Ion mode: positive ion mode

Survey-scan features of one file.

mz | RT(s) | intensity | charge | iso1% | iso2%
223.990 | 713 | 1.1e1 | - | - | -
100.152 | 713 | 2.8e0 | - | - | -
125.965 | 714 | 1.3e1 | - | - | -
616.460 | 714 | 1.3e1 | - | - | -
142.990 | 716 | 2.0e1 | - | - | -
110.974 | 717 | 8.1e0 | - | - | -
118.964 | 717 | 6.1e0 | - | - | -
100.424 | 718 | 4.1e0 | - | - | -
454.373 | 719 | 1.1e1 | - | - | -
259.861 | 719 | 7.1e0 | - | - | -
130.964 | 719 | 6.1e0 | - | - | -
187.927 | 720 | 1.8e1 | - | - | -
335.280 | 720 | 1.8e1 | - | - | -
379.303 | 720 | 1.0e1 | - | - | -
157.999 | 720 | 5.1e0 | - | - | -
100.070 | 721 | 8.1e0 | - | - | -
102.090 | 721 | 5.7e0 | - | - | -
114.958 | 723 | 1.3e1 | - | - | -
106.905 | 723 | 6.1e0 | - | - | -
300.863 | 723 | 5.1e0 | - | - | -
252.857 | 724 | 1.5e1 | - | - | -
250.866 | 725 | 1.3e1 | - | - | -
153.127 | 725 | 7.1e0 | - | - | -
161.968 | 725 | 4.1e0 | - | - | -
111.525 | 726 | 2.0e1 | - | - | -
112.960 | 726 | 1.6e1 | - | - | -
181.927 | 726 | 1.3e1 | - | - | -
184.927 | 726 | 1.3e1 | - | - | -
111.967 | 726 | 7.0e0 | - | - | -
731.404 | 726 | 6.1e0 | - | - | -
171.148 | 726 | 5.1e0 | - | - | -
313.909 | 727 | 1.0e1 | - | - | -
140.951 | 728 | 1.8e1 | - | - | -
201.977 | 729 | 5.1e0 | - | - | -
101.072 | 731 | 2.1e1 | - | - | -
118.962 | 731 | 7.1e0 | - | - | -
297.085 | 733 | 1.0e1 | - | - | -
178.989 | 733 | 8.1e0 | - | - | -
128.951 | 733 | 6.3e0 | - | - | -
131.977 | 733 | 6.1e0 | - | - | -
391.284 | 734 | 1.0e1 | - | - | -
124.962 | 735 | 1.4e1 | - | - | -
102.006 | 735 | 5.1e0 | - | - | -
391.274 | 736 | 1.0e1 | - | - | -
267.894 | 737 | 7.4e0 | - | - | -
293.885 | 738 | 1.2e1 | - | - | -
177.061 | 738 | 7.1e0 | - | - | -
153.957 | 739 | 9.8e0 | - | - | -
258.907 | 739 | 8.1e0 | - | - | -
281.046 | 739 | 5.1e0 | - | - | -
245.880 | 740 | 1.8e1 | - | - | -
172.984 | 740 | 5.1e0 | - | - | -
161.970 | 740 | 5.1e0 | - | - | -
114.960 | 741 | 1.3e1 | - | - | -
291.894 | 743 | 2.1e1 | - | - | -
113.016 | 743 | 1.2e1 | - | - | -
112.519 | 743 | 1.1e1 | - | - | -
183.967 | 743 | 9.1e0 | - | - | -
109.518 | 743 | 3.0e0 | - | - | -
174.958 | 744 | 4.1e0 | - | - | -
103.960 | 745 | 1.3e1 | - | - | -
313.902 | 746 | 1.2e1 | - | - | -
112.515 | 746 | 8.1e0 | - | - | -
159.971 | 746 | 5.1e0 | - | - | -
187.926 | 747 | 1.6e1 | - | - | -
102.096 | 747 | 6.1e0 | - | - | -
110.972 | 747 | 4.1e0 | - | - | -
109.511 | 748 | 9.1e0 | - | - | -
374.094 | 748 | 8.3e0 | - | - | -
108.964 | 748 | 7.1e0 | - | - | -
154.968 | 749 | 1.3e1 | - | - | -
223.063 | 749 | 1.0e1 | - | - | -
263.888 | 749 | 7.1e0 | - | - | -
556.431 | 750 | 9.8e0 | - | - | -
144.990 | 750 | 8.1e0 | - | - | -
153.960 | 753 | 1.4e1 | - | - | -
313.907 | 753 | 9.1e0 | - | - | -
119.960 | 755 | 1.6e1 | - | - | -
223.986 | 755 | 1.4e1 | - | - | -
142.992 | 756 | 2.1e1 | - | - | -
241.882 | 757 | 2.1e1 | - | - | -
102.508 | 757 | 1.3e1 | - | - | -
184.928 | 758 | 1.8e1 | - | - | -
109.513 | 758 | 9.1e0 | - | - | -
189.922 | 758 | 9.1e0 | - | - | -
468.393 | 758 | 7.1e0 | - | - | -
100.475 | 758 | 6.1e0 | - | - | -
183.963 | 759 | 8.1e0 | - | - | -
250.860 | 760 | 1.9e1 | - | - | -
187.924 | 760 | 1.4e1 | - | - | -
112.514 | 760 | 8.1e0 | - | - | -
181.927 | 761 | 1.2e1 | - | - | -
149.934 | 762 | 1.2e1 | - | - | -
110.016 | 762 | 4.1e0 | - | - | -
244.891 | 763 | 1.5e1 | - | - | -
108.517 | 763 | 1.1e1 | - | - | -
183.923 | 764 | 7.1e0 | - | - | -
114.966 | 765 | 1.1e1 | - | - | -
113.014 | 765 | 1.1e1 | - | - | -
156.988 | 766 | 1.4e1 | - | - | -
391.287 | 766 | 1.2e1 | - | - | -
109.972 | 766 | 6.1e0 | - | - | -
391.815 | 766 | 6.1e0 | - | - | -
108.962 | 766 | 5.2e0 | - | - | -
187.928 | 769 | 1.8e1 | - | - | -
259.865 | 769 | 6.1e0 | - | - | -
245.881 | 770 | 2.1e1 | - | - | -
158.966 | 770 | 1.8e1 | - | - | -
284.906 | 770 | 1.4e1 | - | - | -
109.512 | 770 | 6.1e0 | - | - | -
223.989 | 771 | 1.2e1 | - | - | -
291.890 | 771 | 1.1e1 | - | - | -
250.865 | 772 | 1.7e1 | - | - | -
468.385 | 773 | 9.1e0 | - | - | -
149.022 | 773 | 8.1e0 | - | - | -
102.088 | 773 | 6.6e0 | - | - | -
100.455 | 773 | 6.6e0 | - | - | -
100.964 | 774 | 1.2e1 | - | - | -
391.279 | 774 | 1.0e1 | - | - | -
108.514 | 774 | 1.0e1 | - | - | -
297.077 | 775 | 1.0e1 | - | - | -
722.513 | 775 | 5.1e0 | - | - | -
272.879 | 775 | 4.8e0 | - | - | -
116.966 | 776 | 9.1e0 | - | - | -
128.031 | 776 | 8.1e0 | - | - | -
101.435 | 776 | 4.1e0 | - | - | -
101.074 | 777 | 2.2e1 | - | - | -
252.858 | 777 | 1.6e1 | - | - | -
112.519 | 777 | 1.3e1 | - | - | -
113.014 | 777 | 1.1e1 | - | - | -
484.377 | 777 | 6.1e0 | - | - | -
410.342 | 777 | 6.1e0 | - | - | -
172.986 | 778 | 7.1e0 | - | - | -
246.874 | 778 | 5.1e0 | - | - | -
135.973 | 780 | 2.1e1 | - | - | -
293.874 | 780 | 1.6e1 | - | - | -
128.954 | 781 | 6.1e0 | - | - | -
297.085 | 783 | 1.0e1 | - | - | -
284.909 | 783 | 9.1e0 | - | - | -
185.922 | 784 | 1.3e1 | - | - | -
244.884 | 784 | 7.1e0 | - | - | -
188.978 | 784 | 6.1e0 | - | - | -
137.966 | 785 | 1.7e1 | - | - | -
189.926 | 785 | 9.1e0 | - | - | -
100.957 | 787 | 8.1e0 | - | - | -
702.528 | 788 | 1.5e1 | - | - | -
153.958 | 788 | 9.1e0 | - | - | -
241.884 | 789 | 2.1e1 | - | - | -
153.128 | 789 | 9.1e0 | - | - | -
286.906 | 789 | 5.1e0 | - | - | -
250.859 | 790 | 1.6e1 | - | - | -
297.079 | 791 | 1.3e1 | - | - | -
281.047 | 791 | 8.1e0 | - | - | -
223.989 | 792 | 1.6e1 | - | - | -
124.960 | 793 | 7.1e0 | - | - | -
185.923 | 794 | 1.0e1 | - | - | -
246.878 | 794 | 6.1e0 | - | - | -
293.882 | 795 | 1.0e1 | - | - | -
179.069 | 795 | 7.4e0 | - | - | -
183.919 | 797 | 6.4e0 | - | - | -
158.966 | 798 | 1.5e1 | - | - | -
284.908 | 798 | 9.1e0 | - | - | -
108.907 | 798 | 5.1e0 | - | - | -
108.516 | 799 | 1.2e1 | - | - | -
135.970 | 800 | 1.6e1 | - | - | -
137.968 | 800 | 1.3e1 | - | - | -
295.895 | 800 | 7.1e0 | - | - | -
102.010 | 800 | 6.9e0 | - | - | -
267.266 | 800 | 5.1e0 | - | - | -
526.433 | 802 | 9.1e0 | - | - | -
128.031 | 802 | 6.7e0 | - | - | -
161.969 | 804 | 6.1e0 | - | - | -
111.964 | 804 | 4.1e0 | - | - | -
111.119 | 805 | 7.1e0 | - | - | -
146.958 | 805 | 4.1e0 | - | - | -
100.102 | 806 | 6.7e0 | - | - | -
729.564 | 807 | 5.1e0 | - | - | -
297.086 | 808 | 1.1e1 | - | - | -
156.990 | 808 | 1.1e1 | - | - | -
482.406 | 808 | 1.0e1 | - | - | -
526.433 | 808 | 9.1e0 | - | - | -
108.910 | 808 | 4.1e0 | - | - | -
252.856 | 809 | 1.2e1 | - | - | -
267.272 | 809 | 8.1e0 | - | - | -
760.578 | 809 | 7.1e0 | - | - | -
250.863 | 810 | 1.6e1 | - | - | -
109.513 | 810 | 7.1e0 | - | - | -
108.518 | 813 | 1.3e1 | - | - | -
659.497 | 813 | 1.2e1 | - | - | -
313.906 | 813 | 1.0e1 | - | - | -
154.970 | 813 | 9.1e0 | - | - | -
184.928 | 813 | 9.1e0 | - | - | -
158.964 | 814 | 1.6e1 | - | - | -
703.530 | 814 | 1.3e1 | - | - | -
715.217 | 814 | 6.1e0 | - | - | -
283.266 | 816 | 1.3e1 | - | - | -
438.373 | 817 | 7.3e0 | - | - | -
245.883 | 818 | 2.0e1 | - | - | -
100.961 | 818 | 1.8e1 | - | - | -
113.016 | 818 | 1.4e1 | - | - | -
659.518 | 818 | 1.2e1 | - | - | -
313.897 | 818 | 9.0e0 | - | - | -
366.320 | 818 | 7.1e0 | - | - | -
790.594 | 820 | 2.0e1 | - | - | -
281.051 | 820 | 9.1e0 | - | - | -
154.966 | 820 | 9.1e0 | - | - | -
336.322 | 820 | 4.9e0 | - | - | -
128.032 | 821 | 8.1e0 | - | - | -
482.413 | 822 | 1.8e1 | - | - | -
147.945 | 822 | 1.4e1 | - | - | -
556.444 | 822 | 1.2e1 | - | - | -
391.287 | 822 | 1.1e1 | - | - | -
291.892 | 822 | 1.1e1 | - | - | -
527.432 | 822 | 1.1e1 | - | - | -
751.512 | 822 | 8.2e0 | - | - | -
102.505 | 822 | 8.1e0 | - | - | -
146.955 | 822 | 5.1e0 | - | - | -
834.617 | 823 | 5.1e0 | - | - | -
715.188 | 824 | 5.1e0 | - | - | -
135.972 | 825 | 1.4e1 | - | - | -
295.888 | 825 | 6.8e0 | - | - | -
135.968 | 826 | 2.2e1 | - | - | -
685.504 | 826 | 1.0e1 | - | - | -
250.867 | 827 | 1.9e1 | - | - | -
108.516 | 827 | 9.1e0 | - | - | -
241.883 | 828 | 2.1e1 | - | - | -
185.922 | 828 | 8.1e0 | - | - | -
377.316 | 829 | 8.1e0 | - | - | -
716.555 | 830 | 1.5e1 | - | - | -
297.086 | 830 | 1.2e1 | - | - | -
585.463 | 830 | 4.1e0 | - | - | -
685.514 | 831 | 1.4e1 | - | - | -
119.959 | 831 | 1.2e1 | - | - | -
252.865 | 831 | 1.2e1 | - | - | -
282.274 | 831 | 1.2e1 | - | - | -
114.955 | 831 | 1.0e1 | - | - | -
147.928 | 831 | 1.0e1 | - | - | -
111.518 | 832 | 1.1e1 | - | - | -
284.904 | 832 | 8.1e0 | - | - | -
128.030 | 832 | 6.1e0 | - | - | -
149.024 | 834 | 1.0e1 | - | - | -
246.879 | 834 | 6.1e0 | - | - | -
149.937 | 835 | 1.5e1 | - | - | -
748.571 | 835 | 9.1e0 | - | - | -
172.984 | 835 | 8.1e0 | - | - | -
106.908 | 835 | 6.9e0 | - | - | -
137.968 | 836 | 8.1e0 | - | - | -
774.556 | 836 | 4.1e0 | - | - | -
391.273 | 837 | 8.1e0 | - | - | -
465.381 | 837 | 8.1e0 | - | - | -
108.907 | 837 | 6.1e0 | - | - | -
161.967 | 837 | 5.1e0 | - | - | -
291.895 | 838 | 7.1e0 | - | - | -
657.280 | 838 | 5.1e0 | - | - | -
158.964 | 839 | 1.2e1 | - | - | -
108.514 | 839 | 7.1e0 | - | - | -
486.112 | 840 | 1.7e1 | - | - | -
540.450 | 840 | 1.2e1 | - | - | -
328.276 | 840 | 4.1e0 | - | - | -
452.391 | 841 | 1.7e1 | - | - | -
241.881 | 841 | 1.6e1 | - | - | -
223.988 | 841 | 1.6e1 | - | - | -
111.521 | 841 | 1.6e1 | - | - | -
183.962 | 841 | 9.1e0 | - | - | -
184.927 | 841 | 9.1e0 | - | - | -
281.048 | 842 | 1.9e1 | - | - | -
487.107 | 842 | 1.2e1 | - | - | -
128.954 | 842 | 5.1e0 | - | - | -
408.357 | 843 | 1.2e1 | - | - | -
156.988 | 843 | 7.1e0 | - | - | -
438.376 | 844 | 2.0e1 | - | - | -
283.264 | 844 | 1.4e1 | - | - | -
496.417 | 844 | 1.3e1 | - | - | -
377.323 | 844 | 1.0e1 | - | - | -
729.550 | 844 | 5.1e0 | - | - | -
541.463 | 844 | 4.8e0 | - | - | -
620.972 | 844 | 4.1e0 | - | - | -
747.566 | 845 | 1.6e1 | - | - | -
483.406 | 845 | 1.4e1 | - | - | -
284.917 | 845 | 1.4e1 | - | - | -
391.271 | 845 | 1.1e1 | - | - | -
484.392 | 845 | 5.1e0 | - | - | -
408.371 | 846 | 1.8e1 | - | - | -
153.127 | 847 | 1.1e1 | - | - | -
531.373 | 847 | 8.1e0 | - | - | -
112.514 | 847 | 5.1e0 | - | - | -
184.920 | 848 | 6.1e0 | - | - | -
293.886 | 848 | 5.2e0 | - | - | -
149.931 | 849 | 1.0e1 | - | - | -
114.965 | 849 | 7.1e0 | - | - | -
313.911 | 850 | 1.0e1 | - | - | -
113.967 | 851 | 2.0e1 | - | - | -
443.334 | 852 | 8.1e0 | - | - | -
673.555 | 852 | 6.1e0 | - | - | -
790.572 | 853 | 1.4e1 | - | - | -
102.096 | 853 | 5.1e0 | - | - | -
314.902 | 853 | 3.0e0 | - | - | -
241.886 | 854 | 1.7e1 | - | - | -
553.426 | 854 | 1.4e1 | - | - | -
531.384 | 854 | 1.0e1 | - | - | -
144.983 | 854 | 5.1e0 | - | - | -
540.439 | 856 | 1.9e1 | - | - | -
509.393 | 856 | 1.2e1 | - | - | -
246.885 | 856 | 6.1e0 | - | - | -
452.386 | 857 | 1.9e1 | - | - | -
135.973 | 857 | 1.4e1 | - | - | -
244.888 | 857 | 1.1e1 | - | - | -
183.959 | 858 | 1.0e1 | - | - | -
659.501 | 859 | 1.3e1 | - | - | -
100.957 | 859 | 1.2e1 | - | - | -
100.088 | 859 | 4.1e0 | - | - | -
283.263 | 860 | 1.0e1 | - | - | -
655.278 | 861 | 9.1e0 | - | - | -
399.316 | 861 | 5.1e0 | - | - | -
364.347 | 861 | 5.1e0 | - | - | -
408.364 | 862 | 2.0e1 | - | - | -
102.090 | 862 | 1.3e1 | - | - | -
147.937 | 862 | 1.1e1 | - | - | -
584.456 | 862 | 7.1e0 | - | - | -
252.858 | 862 | 7.1e0 | - | - | -
140.966 | 863 | 1.3e1 | - | - | -
149.024 | 863 | 1.0e1 | - | - | -
715.201 | 863 | 9.1e0 | - | - | -
114.959 | 863 | 6.1e0 | - | - | -
103.957 | 863 | 6.1e0 | - | - | -
184.929 | 864 | 7.1e0 | - | - | -
170.090 | 864 | 6.3e0 | - | - | -
141.962 | 865 | 1.8e1 | - | - | -
656.289 | 865 | 6.1e0 | - | - | -
540.457 | 866 | 1.1e1 | - | - | -
468.384 | 866 | 5.1e0 | - | - | -
367.189 | 867 | 2.0e1 | - | - | -
297.083 | 867 | 1.4e1 | - | - | -
101.962 | 868 | 1.8e1 | - | - | -
147.930 | 868 | 1.4e1 | - | - | -
410.350 | 868 | 6.2e0 | - | - | -
156.988 | 868 | 6.1e0 | - | - | -
659.516 | 869 | 1.9e1 | - | - | -
313.911 | 869 | 9.1e0 | - | - | -
338.343 | 870 | 1.3e1 | - | - | -
283.266 | 870 | 1.0e1 | - | - | -
483.418 | 870 | 7.1e0 | - | - | -
108.515 | 871 | 8.1e0 | - | - | -
149.930 | 872 | 1.5e1 | - | - | -
135.971 | 872 | 1.1e1 | - | - | -
111.521 | 872 | 9.1e0 | - | - | -
128.027 | 872 | 8.1e0 | - | - | -
274.894 | 872 | 4.1e0 | - | - | -
702.556 | 874 | 1.9e1 | - | - | -
112.967 | 874 | 8.0e0 | - | - | -
185.924 | 874 | 7.1e0 | - | - | -
117.957 | 875 | 2.0e1 | - | - | -
141.958 | 875 | 1.8e1 | - | - | -
391.283 | 877 | 1.6e1 | - | - | -
267.270 | 877 | 7.1e0 | - | - | -
658.516 | 878 | 1.9e1 | 1 | 53 | -
496.419 | 878 | 9.1e0 | - | - | -
108.518 | 878 | 7.1e0 | - | - | -
352.317 | 878 | 7.1e0 | - | - | -
153.130 | 879 | 1.1e1 | - | - | -
615.480 | 879 | 1.1e1 | - | - | -
528.399 | 879 | 1.0e1 | - | - | -
531.394 | 879 | 4.1e0 | - | - | -
639.278 | 880 | 6.1e0 | - | - | -
408.352 | 881 | 7.1e0 | - | - | -
245.878 | 882 | 2.0e1 | - | - | -
133.979 | 884 | 1.1e1 | - | - | -
244.884 | 884 | 1.1e1 | - | - | -
106.904 | 884 | 6.2e0 | - | - | -
641.484 | 884 | 5.1e0 | - | - | -
241.884 | 885 | 1.4e1 | - | - | -
153.125 | 885 | 9.1e0 | - | - | -
614.479 | 886 | 1.9e1 | - | - | -
170.094 | 886 | 8.1e0 | - | - | -
927.241 | 887 | 1.3e1 | - | - | -
149.027 | 887 | 1.0e1 | - | - | -
102.128 | 887 | 7.1e0 | - | - | -
108.900 | 887 | 6.1e0 | - | - | -
707.506 | 888 | 5.1e0 | - | - | -
394.350 | 889 | 9.1e0 | - | - | -
113.015 | 889 | 7.1e0 | - | - | -
512.399 | 889 | 6.1e0 | - | - | -
482.395 | 890 | 1.8e1 | - | - | -
128.032 | 890 | 1.0e1 | - | - | -
103.958 | 890 | 9.1e0 | - | - | -
366.323 | 890 | 6.1e0 | - | - | -
313.915 | 891 | 5.1e0 | - | - | -
584.468 | 892 | 6.1e0 | - | - | -
338.335 | 893 | 1.4e1 | - | - | -
527.435 | 893 | 9.1e0 | - | - | -
102.125 | 893 | 8.1e0 | - | - | -
380.336 | 893 | 5.1e0 | - | - | -
747.582 | 893 | 4.1e0 | - | - | -
700.576 | 893 | 3.0e0 | - | - | -
149.936 | 894 | 1.6e1 | - | - | -
244.886 | 894 | 1.3e1 | - | - | -
746.563 | 894 | 1.2e1 | - | - | -
142.991 | 894 | 1.1e1 | - | - | -
484.383 | 895 | 1.0e1 | - | - | -
133.976 | 896 | 1.8e1 | - | - | -
